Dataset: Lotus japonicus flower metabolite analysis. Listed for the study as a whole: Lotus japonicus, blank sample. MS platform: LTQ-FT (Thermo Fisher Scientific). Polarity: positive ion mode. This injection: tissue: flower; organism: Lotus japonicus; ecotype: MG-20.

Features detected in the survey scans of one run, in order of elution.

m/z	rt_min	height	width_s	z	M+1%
1460.259	30.53	1.0e4	17	1	93
500.572	30.53	8.2e3	5	-	-
961.271	30.53	7.1e3	7	-	-
961.035	30.53	4.7e3	7	-	-
481.003	30.53	4.6e3	11	-	-
999.132	30.55	1.3e4	10	-	-
481.140	30.55	3.5e3	12	-	-
1015.106	30.56	1.2e4	7	-	-
741.119	30.56	8.2e3	8	-	-
978.211	30.56	4.0e3	7	-	-
481.262	30.58	4.0e3	15	-	-
504.338	30.59	8.2e3	9	-	-
815.223	30.64	7.9e3	6	-	-
300.200	30.64	3.7e3	5	-	-
451.123	30.66	1.6e4	7	-	-
953.195	30.66	9.1e3	9	-	-
468.150	30.67	1.2e4	6	-	-
865.236	30.67	5.9e3	9	-	-
388.254	30.67	4.3e3	8	-	-
294.264	30.69	1.9e4	21	-	-
266.232	30.69	1.1e4	16	-	-
870.302	30.70	1.0e4	8	-	-
344.228	30.70	5.1e3	11	-	-
565.050	30.72	1.3e4	12	-	-
391.284	30.74	4.5e3	6	-	-
581.022	30.74	4.0e3	8	-	-
1045.140	30.75	1.0e4	7	-	-
1479.228	30.75	7.7e3	5	-	-
1016.108	30.75	6.6e3	8	-	-
503.070	30.75	6.6e3	7	-	-
500.071	30.77	1.6e4	7	-	-
983.197	30.77	4.1e3	10	-	-
741.119	30.78	1.6e4	6	-	-
482.114	30.82	4.4e3	7	-	-
962.238	30.82	4.3e3	4	-	-
984.204	30.82	4.3e3	9	-	-
481.189	30.82	3.4e3	12	-	-
249.205	30.88	1.5e4	21	-	-
1441.335	30.88	7.2e3	8	1	81
481.072	30.88	6.2e3	16	-	-
961.244	30.88	4.3e3	16	-	-
481.138	30.88	4.1e3	18	-	-
526.155	30.89	8.6e3	10	-	-
1006.244	30.89	7.4e3	13	-	-
481.134	30.89	4.6e3	17	-	-
481.057	30.89	4.6e3	18	-	-
481.077	30.91	8.5e3	14	-	-
481.049	30.91	4.9e3	16	-	-
481.032	30.91	4.6e3	7	-	-
481.140	30.91	4.4e3	8	-	-
961.120	30.91	4.0e3	9	-	-
481.146	30.91	3.4e3	20	-	-
481.143	30.92	6.4e3	11	-	-
481.006	30.92	4.9e3	11	-	-
481.155	30.92	4.8e3	10	-	-
481.160	30.92	4.5e3	11	-	-
1460.255	30.94	1.0e4	13	2	179
959.170	30.94	8.3e3	8	-	-
481.130	30.94	6.2e3	14	-	-
983.197	30.94	5.8e3	10	-	-
481.124	30.96	6.2e3	20	-	-
319.041	30.96	5.2e3	15	-	-
479.082	30.96	4.7e3	11	-	-
500.071	30.97	2.0e4	9	-	-
1463.263	30.97	1.8e4	9	1	91
271.187	30.97	7.4e3	36	-	-
503.087	30.97	6.7e3	9	-	-
740.617	30.99	1.6e4	10	-	-
1015.106	30.99	1.3e4	9	1	57
266.232	30.99	1.1e4	14	-	-
1479.229	31.00	8.8e3	8	1	44
481.040	31.00	3.9e3	7	-	-
1045.139	31.02	1.6e4	8	1	41
873.266	31.02	9.3e3	9	-	-
500.572	31.03	9.6e3	10	-	-
503.069	31.03	6.3e3	8	-	-
565.050	31.08	1.3e4	13	-	-
1097.239	31.10	8.2e3	6	-	-
757.218	31.12	1.7e4	9	1	43
249.206	31.12	1.4e4	9	-	-
1237.307	31.12	6.9e3	6	-	-
557.198	31.12	6.0e3	7	-	-
1097.334	31.13	1.1e4	9	-	-
1115.363	31.13	5.9e3	6	-	-
328.232	31.15	4.0e3	10	-	-
223.433	31.15	2.4e3	10	-	-
284.206	31.21	5.1e3	22	-	-
344.228	31.23	4.8e3	34	-	-
250.209	31.23	2.9e3	17	-	-
857.234	31.26	1.2e4	9	1	42
434.274	31.28	4.5e3	6	-	-
300.201	31.30	4.1e3	34	-	-
1114.361	31.31	1.1e4	9	1	47
829.239	31.33	8.9e3	9	1	41
1098.339	31.33	4.9e3	6	-	-
388.254	31.35	4.4e3	6	-	-
252.216	31.35	3.7e3	10	-	-
806.328	31.36	4.4e3	6	-	-
865.237	31.38	1.2e4	9	1	40
588.323	31.38	7.6e3	9	-	-
502.150	31.38	4.9e3	10	-	-
750.193	31.40	9.2e3	11	-	-
271.187	31.40	5.0e3	8	-	-
223.431	31.40	2.6e3	8	-	-
391.285	31.41	3.0e3	5	-	-
1206.370	31.43	1.1e4	4	1	43
1229.281	31.43	6.1e3	13	-	-
960.259	31.43	4.7e3	6	-	-
372.259	31.43	2.3e3	9	-	-
249.205	31.45	1.4e4	30	-	-
1207.299	31.45	4.5e3	11	-	-
432.150	31.46	7.8e3	10	-	-
1453.412	31.46	5.4e3	5	1	88
924.275	31.46	4.1e3	6	-	-
481.162	31.46	2.7e3	10	-	-
774.282	31.48	9.1e3	10	-	-
811.160	31.48	6.0e3	6	-	-
773.214	31.48	4.4e3	9	-	-
484.145	31.53	6.7e3	5	-	-
557.198	31.53	4.5e3	7	-	-
328.233	31.53	4.0e3	27	-	-
284.206	31.53	3.8e3	6	-	-
679.148	31.55	1.6e4	13	1	44
295.267	31.56	4.1e3	26	-	-
741.223	31.58	9.5e3	8	1	26
252.216	31.60	3.7e3	11	-	-
294.263	31.61	2.0e4	67	-	-
266.232	31.61	1.4e4	30	1	17
657.149	31.61	1.1e4	15	1	28
1091.250	31.65	7.9e3	12	-	-
611.224	31.65	2.7e3	8	-	-
1289.303	31.66	1.0e4	6	1	51
741.118	31.66	8.5e3	10	-	-
344.228	31.66	5.2e3	16	-	-
223.429	31.66	2.6e3	11	-	-
611.122	31.66	2.4e3	5	-	-
256.175	31.66	2.3e3	6	-	-
695.113	31.68	1.6e4	12	1	33
752.312	31.68	1.2e4	12	1	37
757.218	31.68	6.6e3	11	-	-
449.108	31.68	5.6e3	10	-	-
271.187	31.68	5.5e3	9	-	-
1284.346	31.68	5.0e3	7	-	-
1275.233	31.68	4.8e3	4	-	-
252.217	31.68	4.2e3	9	-	-
757.268	31.68	3.0e3	11	-	-
1267.320	31.70	1.2e4	8	1	71
630.134	31.70	1.2e4	6	2	44
1305.268	31.70	7.7e3	7	1	64
935.211	31.70	5.6e3	4	-	-
711.085	31.70	5.2e3	10	-	-
391.284	31.70	4.5e3	11	-	-
1113.234	31.70	4.3e3	7	-	-
388.254	31.70	4.3e3	16	-	-
224.185	31.70	2.4e3	19	-	-
627.155	31.71	6.6e3	9	-	-
610.184	31.71	4.1e3	4	-	-
633.154	31.71	3.0e3	13	-	-
924.275	31.73	1.4e4	8	1	46
586.306	31.73	3.8e3	8	-	-
256.174	31.75	2.5e3	21	-	-
829.239	31.76	1.5e4	11	1	41
427.157	31.76	7.2e3	7	-	-
851.221	31.76	4.4e3	5	-	-
676.302	31.78	1.3e4	8	-	-
266.232	31.78	1.2e4	8	-	-
422.195	31.78	5.1e3	8	-	-
521.336	31.80	6.7e3	9	-	-
763.100	31.80	3.3e3	14	-	-
250.209	31.81	3.0e3	9	-	-
865.237	31.83	1.0e4	8	1	51
284.206	31.83	4.2e3	13	-	-
283.175	31.83	3.1e3	9	-	-
718.296	31.83	2.8e3	7	-	-
548.364	31.84	6.6e3	8	-	-
867.213	31.84	5.5e3	20	-	-
450.158	31.84	3.2e3	8	-	-
1221.991	31.84	3.1e3	10	-	-
696.243	31.86	6.8e3	6	1	46
267.235	31.86	2.7e3	9	-	-
372.259	31.88	3.4e3	6	-	-
1121.995	31.88	2.3e3	5	-	-
842.242	31.90	4.0e3	8	-	-
482.101	31.91	3.3e3	10	-	-
757.217	31.93	3.1e3	5	-	-
295.267	31.96	5.7e3	9	-	-
635.148	31.96	4.4e3	11	-	-
1092.255	31.96	4.1e3	6	-	-
695.113	31.98	1.8e4	14	-	-
1305.268	32.01	1.5e4	10	-	-
1091.251	32.01	6.9e3	8	-	-
1244.237	32.01	6.1e3	9	-	-
366.084	32.01	5.9e3	11	-	-
611.229	32.01	4.2e3	9	-	-
611.257	32.01	3.1e3	10	-	-
1240.286	32.02	1.2e4	7	2	141
1275.235	32.02	8.7e3	9	-	-
611.460	32.02	2.9e3	6	-	-
841.239	32.04	1.2e4	18	-	-
449.107	32.04	1.0e4	7	-	-
